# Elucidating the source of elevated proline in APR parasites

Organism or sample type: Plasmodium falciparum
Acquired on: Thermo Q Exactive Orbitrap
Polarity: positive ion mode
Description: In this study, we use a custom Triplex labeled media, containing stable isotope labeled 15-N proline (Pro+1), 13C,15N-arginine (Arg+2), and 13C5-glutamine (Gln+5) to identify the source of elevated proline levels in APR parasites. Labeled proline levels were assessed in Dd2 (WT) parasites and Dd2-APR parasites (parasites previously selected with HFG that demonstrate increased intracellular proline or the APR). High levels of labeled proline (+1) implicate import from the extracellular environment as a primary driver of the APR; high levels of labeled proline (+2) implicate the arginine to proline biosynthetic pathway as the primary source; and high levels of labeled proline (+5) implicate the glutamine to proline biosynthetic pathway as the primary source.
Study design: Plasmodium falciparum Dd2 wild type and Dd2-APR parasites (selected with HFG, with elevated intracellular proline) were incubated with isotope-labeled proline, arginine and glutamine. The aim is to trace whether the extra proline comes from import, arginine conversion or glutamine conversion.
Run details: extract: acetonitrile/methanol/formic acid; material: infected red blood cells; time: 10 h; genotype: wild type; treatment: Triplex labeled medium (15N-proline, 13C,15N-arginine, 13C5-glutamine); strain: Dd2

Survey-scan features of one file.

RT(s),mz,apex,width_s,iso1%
744,100.086,1.2e5,4,-
746,214.123,1.4e5,9,-
747,214.007,1.9e5,1,-
748,77.038,4.7e5,9,-
750,214.057,1.6e5,17,-
750,100.065,1.3e5,1,-
752,77.038,4.6e5,3,-
755,77.038,4.7e5,3,-
755,100.086,1.2e5,4,-
755,100.049,1.4e5,1,-
756,198.177,1.1e5,15,-
757,214.123,1.6e5,6,-
757,214.054,1.5e5,5,-
757,214.121,1.4e5,2,-
758,100.087,1.2e5,4,-
758,77.038,4.6e5,3,-
759,198.260,1.1e5,9,-
760,77.038,5.2e5,20,8
760,215.089,1.3e5,8,-
761,760.536,1.2e5,1,-
761,149.024,6.9e5,24,-
762,129.139,3.1e5,17,-
762,760.424,1.3e5,1,-
762,214.054,1.2e5,3,-
763,100.086,1.3e5,6,-
764,84.960,3.2e5,1,-
764,214.079,1.6e5,11,-
764,760.536,1.2e5,1,-
764,142.948,3.3e5,8,-
765,214.057,1.8e5,10,8
766,214.172,2.0e5,5,-
766,214.124,1.7e5,8,-
767,100.086,1.1e5,2,-
768,100.049,1.5e5,3,-
768,100.087,1.1e5,1,-
769,132.102,2.0e5,27,-
769,100.072,1.1e5,6,-
771,100.049,1.5e5,1,-
773,214.008,2.0e5,7,-
773,100.086,1.1e5,5,-
774,100.065,1.3e5,1,-
774,203.223,1.2e5,67,-
775,100.101,1.4e5,9,-
775,100.087,1.2e5,4,-
776,214.173,2.1e5,6,13
776,214.081,1.4e5,11,-
776,214.123,1.6e5,13,-
778,129.139,2.6e5,24,9
779,214.010,1.9e5,3,-
779,214.056,1.6e5,14,-
780,100.086,1.2e5,2,-
780,214.120,1.2e5,3,-
781,214.007,1.9e5,4,-
783,214.079,1.8e5,19,-
783,198.112,1.1e5,3,-
785,279.686,1.8e5,7,41
786,214.173,1.9e5,1,-
786,214.101,1.9e5,58,-
787,77.038,4.8e5,9,-
789,214.007,2.0e5,6,-
789,198.113,1.1e5,3,-
789,214.080,1.7e5,8,-
790,214.054,1.4e5,2,-
790,198.178,1.2e5,5,-
791,214.009,2.0e5,1,-
791,214.079,1.6e5,7,-
792,100.087,1.1e5,1,-
792,194.115,1.1e5,115,14
793,77.038,5.3e5,7,7
793,215.089,1.3e5,4,-
794,214.008,2.0e5,2,-
794,214.057,1.8e5,10,-
796,214.124,1.6e5,13,-
796,100.050,1.4e5,4,-
796,214.172,1.9e5,3,-
796,100.102,1.5e5,2,-
797,214.059,1.3e5,4,-
798,214.101,1.8e5,3,-
799,77.038,4.8e5,3,-
799,215.089,1.4e5,2,-
800,214.081,1.2e5,3,-
800,214.007,2.1e5,2,11
801,100.087,1.3e5,2,-
801,214.054,1.4e5,2,-
802,100.065,1.2e5,7,-
802,198.113,1.1e5,4,-
802,214.010,1.9e5,5,-
803,77.038,5.3e5,6,-
803,214.121,1.4e5,1,-
804,214.054,1.3e5,1,-
806,214.008,2.1e5,2,-
806,132.102,2.1e5,42,-
806,214.079,1.6e5,25,-
806,214.081,1.2e5,3,-
806,214.120,1.3e5,4,-
807,214.172,2.1e5,6,-
807,100.102,1.5e5,2,-
807,141.959,2.8e5,54,-
807,214.101,2.0e5,35,-
807,214.169,1.5e5,1,-
808,198.113,1.1e5,1,-
808,100.087,1.4e5,1,-
809,100.065,1.2e5,4,-
809,100.049,1.5e5,1,-
811,214.008,2.0e5,3,-
811,214.098,1.8e5,3,-
811,77.038,4.9e5,7,-
811,214.174,2.0e5,3,-
812,198.177,1.1e5,16,-
814,214.124,1.7e5,15,-
816,77.038,5.4e5,2,-
817,214.172,2.1e5,3,-
817,214.079,1.7e5,4,-
818,77.038,5.1e5,5,-
818,100.049,1.5e5,3,-
819,100.102,1.5e5,3,-
819,198.259,1.1e5,3,-
819,214.059,1.4e5,6,-
819,100.086,1.3e5,3,-
821,214.173,2.0e5,3,12
821,214.007,2.1e5,1,-
822,214.124,1.8e5,11,-
822,214.121,1.5e5,2,-
823,77.038,5.2e5,3,-
823,214.010,1.8e5,3,-
823,216.097,1.2e5,94,-
824,214.081,1.3e5,5,-
825,100.079,1.2e5,14,-
825,100.102,1.5e5,3,-
827,214.170,1.9e5,1,-
828,214.056,1.7e5,11,-
828,233.079,1.1e5,123,-
828,214.126,1.1e5,2,-
828,214.009,2.0e5,2,-
828,84.960,2.6e5,1,-
829,214.079,1.9e5,10,-
829,214.054,1.3e5,5,-
829,198.177,1.1e5,24,-
829,198.258,1.1e5,3,-
829,215.089,1.4e5,2,-
830,198.113,1.1e5,3,-
831,250.178,4.1e5,114,-
831,100.049,1.5e5,1,-
832,144.982,1.8e5,58,-
834,214.056,1.7e5,1,-
834,214.101,1.9e5,3,-
834,214.079,1.9e5,28,-
834,214.010,1.7e5,2,-
835,214.081,1.5e5,4,-
835,198.177,1.1e5,12,-
835,214.009,1.9e5,1,-
836,214.172,1.9e5,4,-
837,214.009,1.9e5,1,-
838,100.086,1.1e5,3,-
838,100.101,1.5e5,2,-
838,214.123,1.6e5,5,-
839,214.007,1.9e5,1,-
839,198.113,1.1e5,7,-
839,215.089,1.5e5,5,-
839,100.050,1.3e5,1,-
840,100.102,1.5e5,1,-
841,214.173,1.9e5,1,-
843,214.101,1.7e5,14,-
843,214.125,1.6e5,3,-
843,100.087,1.2e5,5,-
844,214.081,1.6e5,5,-
845,757.102,1.2e5,1,-
846,721.575,1.3e5,2,-
847,214.009,1.7e5,1,-
847,100.079,1.8e5,1,-
848,722.431,1.5e5,10,-
848,214.005,1.5e5,2,-
848,757.154,1.7e5,2,-
849,754.955,1.3e5,1,-
849,721.146,2.6e5,1,-
849,688.550,1.9e5,2,-
850,214.172,1.8e5,3,-
851,757.103,1.8e5,6,-
851,721.578,1.2e5,2,-
851,214.100,1.4e5,5,-
851,723.384,1.2e5,6,-
852,757.054,1.2e5,2,-
852,757.153,3.0e5,2,-
852,721.146,3.0e5,5,25
852,77.038,4.2e5,2,-
852,722.336,1.6e5,7,39
852,757.504,3.4e5,5,-
852,688.367,1.1e5,5,-
853,721.527,2.3e5,2,-
853,688.413,2.1e5,2,-
853,758.303,1.2e5,2,-
853,720.385,2.0e5,3,-
853,688.457,1.7e5,2,-
853,757.404,3.6e5,3,-
853,100.079,1.7e5,5,-
854,721.337,4.6e5,3,-
854,721.432,2.7e5,7,-
854,688.594,2.1e5,2,-
854,757.053,2.3e5,2,-
854,758.352,1.3e5,6,-
855,721.099,2.3e5,4,-
855,214.055,1.3e5,7,-
855,757.253,4.1e5,5,-
855,757.353,3.2e5,4,-
855,215.089,1.1e5,6,-
855,757.303,4.0e5,7,-
856,721.193,3.9e5,3,-
856,722.288,1.7e5,2,41
856,757.602,1.4e5,2,-
856,722.383,1.4e5,2,-
856,757.003,1.2e5,3,-
856,755.053,1.1e5,4,-
856,214.008,1.7e5,3,-
856,721.004,1.1e5,7,-
856,77.038,4.8e5,7,-
856,100.079,2.1e5,1,-
857,721.241,4.0e5,5,-
857,721.289,4.2e5,9,-
857,757.553,1.5e5,3,-
857,100.102,1.4e5,11,-
857,718.527,1.4e5,1,-
857,757.203,3.2e5,4,-
857,756.497,1.1e5,5,-
858,722.242,1.4e5,7,-
858,688.731,1.3e5,4,-
858,722.525,1.1e5,4,-
858,721.479,2.5e5,6,-
858,721.575,2.1e5,1,30
859,757.102,2.3e5,2,-
859,721.051,1.8e5,4,161
859,100.079,1.9e5,4,-
859,688.505,1.4e5,2,-
859,214.172,1.8e5,4,-
859,100.086,1.2e5,10,-
860,721.433,2.8e5,4,-
860,688.685,1.5e5,2,-
860,214.054,1.1e5,3,-
860,215.089,1.2e5,3,-
860,757.653,1.1e5,2,-
861,100.079,1.8e5,2,-
861,720.480,1.3e5,3,-
861,100.080,1.2e5,2,-
861,757.606,1.3e5,2,-
861,758.452,1.1e5,1,-
861,216.097,1.1e5,31,-
862,757.548,1.6e5,1,-
862,721.242,4.0e5,2,-
862,722.289,1.9e5,2,-
862,688.458,2.4e5,2,-
863,77.038,5.1e5,3,8
863,100.078,2.0e5,1,-
864,214.007,1.7e5,2,-
864,721.574,1.3e5,2,-
864,721.480,1.7e5,3,63
864,757.453,2.1e5,2,-
864,100.050,1.2e5,8,-
865,721.053,2.0e5,2,-
865,214.007,1.9e5,1,-
866,720.525,1.3e5,2,-
866,688.641,1.7e5,3,-
866,688.550,1.5e5,2,-
867,77.038,5.2e5,4,-
867,722.192,1.4e5,3,-
868,721.337,3.0e5,3,-
868,214.101,1.8e5,21,-
868,214.172,1.9e5,8,-
869,757.651,1.2e5,2,-
870,100.102,1.4e5,6,-
871,757.203,2.8e5,5,-
872,214.010,1.5e5,3,-
872,100.079,1.3e5,5,-
872,77.038,4.9e5,5,-
872,100.078,2.2e5,2,-
872,214.172,1.9e5,3,-
872,214.081,1.3e5,4,-
872,215.089,1.1e5,2,-
873,214.007,1.8e5,3,-
873,214.059,1.2e5,5,-
873,721.525,1.5e5,2,-
873,757.552,1.2e5,1,40
873,688.457,1.2e5,2,-
874,214.010,1.8e5,1,-
874,757.454,1.5e5,4,-
874,214.100,1.6e5,7,-
875,757.302,2.8e5,2,-
875,721.242,1.9e5,3,30
875,214.007,1.8e5,1,-
876,214.173,1.8e5,4,-
876,214.122,1.6e5,5,-
876,214.056,1.6e5,7,-
876,721.384,2.3e5,4,-
876,757.105,1.5e5,1,-
877,688.640,1.2e5,3,-
878,100.102,1.4e5,2,-
878,214.101,1.5e5,11,-
878,721.193,2.3e5,2,-
878,215.089,1.2e5,6,-
878,721.145,1.1e5,5,-
879,757.153,1.8e5,1,-
879,214.173,1.9e5,6,-
879,757.252,2.0e5,1,-
880,721.336,1.9e5,2,-
881,757.302,2.0e5,3,-
882,721.096,1.2e5,2,-
883,721.144,1.2e5,3,-
883,215.089,1.2e5,3,-
883,721.384,2.1e5,2,31
884,214.124,1.5e5,11,24
885,757.453,1.5e5,2,-
885,100.079,2.3e5,3,-
885,772.656,1.5e5,2,-
886,721.241,2.6e5,3,-
886,721.289,1.8e5,3,-
888,757.352,1.9e5,7,-
889,214.101,1.8e5,10,-
889,757.402,1.5e5,3,55
889,214.009,1.8e5,3,-
889,757.452,1.2e5,2,-
890,214.173,1.9e5,5,-
890,100.078,1.8e5,1,-
890,214.079,1.7e5,21,-
890,214.124,1.6e5,8,18
890,100.086,1.1e5,2,-
890,721.432,1.4e5,3,-
890,721.146,1.2e5,2,-
890,757.103,1.4e5,1,-
891,722.145,1.1e5,2,-
891,721.241,2.0e5,3,-
893,721.288,1.1e5,1,-
895,214.101,1.8e5,5,-
895,100.050,1.3e5,4,-
895,721.191,1.3e5,2,-
896,721.337,1.6e5,3,-
896,214.170,1.7e5,3,-
896,721.146,1.1e5,4,-
897,214.056,1.6e5,12,-
897,214.079,1.5e5,7,-
897,214.173,1.9e5,1,-
897,757.152,1.2e5,5,-
898,214.121,1.3e5,3,-
898,214.081,1.5e5,4,-
898,100.050,1.3e5,3,-
899,721.289,1.5e5,2,-
899,198.177,1.1e5,10,-
900,721.098,1.1e5,9,-
900,214.100,1.6e5,7,-
901,214.007,1.8e5,5,-
901,214.123,1.4e5,4,-
902,214.056,1.5e5,9,-
902,757.253,1.3e5,4,-
902,721.431,1.2e5,2,-
903,141.959,5.4e5,89,-
903,721.240,1.3e5,1,-
904,100.101,1.5e5,1,-
904,757.204,1.2e5,2,-
905,757.151,1.1e5,5,-
905,214.100,1.8e5,5,-
906,215.089,1.2e5,4,-
906,721.384,1.9e5,1,-
906,214.123,1.6e5,11,22
906,721.288,1.5e5,3,-
907,216.096,1.2e5,37,-
908,721.192,1.3e5,4,-
908,214.007,2.0e5,5,-
909,198.176,1.1e5,15,-
911,757.251,1.2e5,2,-
911,214.098,1.2e5,6,-
912,214.056,1.6e5,7,-
912,215.089,1.1e5,3,-
914,721.335,1.4e5,2,-
915,77.038,5.1e5,46,-
915,214.101,1.7e5,10,-
915,214.170,1.9e5,4,-
915,215.089,1.3e5,2,-
916,141.959,6.3e5,18,-
918,214.100,1.8e5,14,-
918,214.055,1.3e5,1,-
918,214.081,1.3e5,7,-
919,214.123,1.5e5,10,-
919,100.065,1.4e5,2,-
923,214.173,2.0e5,1,-
923,721.289,1.2e5,5,-
923,757.352,1.1e5,2,-
925,214.125,1.5e5,1,-
926,721.338,1.4e5,2,-
926,214.122,1.6e5,2,-
928,215.089,1.3e5,2,-
928,100.050,1.4e5,4,-
928,214.124,1.7e5,2,-
930,214.101,1.6e5,8,-
930,100.102,1.5e5,3,-
930,214.079,1.7e5,36,-
931,100.049,1.4e5,1,-
931,206.152,2.2e5,12,-
931,214.173,2.0e5,1,-
932,141.959,6.1e5,5,-
932,214.007,2.1e5,3,-
932,721.337,1.7e5,1,-
933,214.056,1.7e5,22,-
933,100.102,1.5e5,1,-
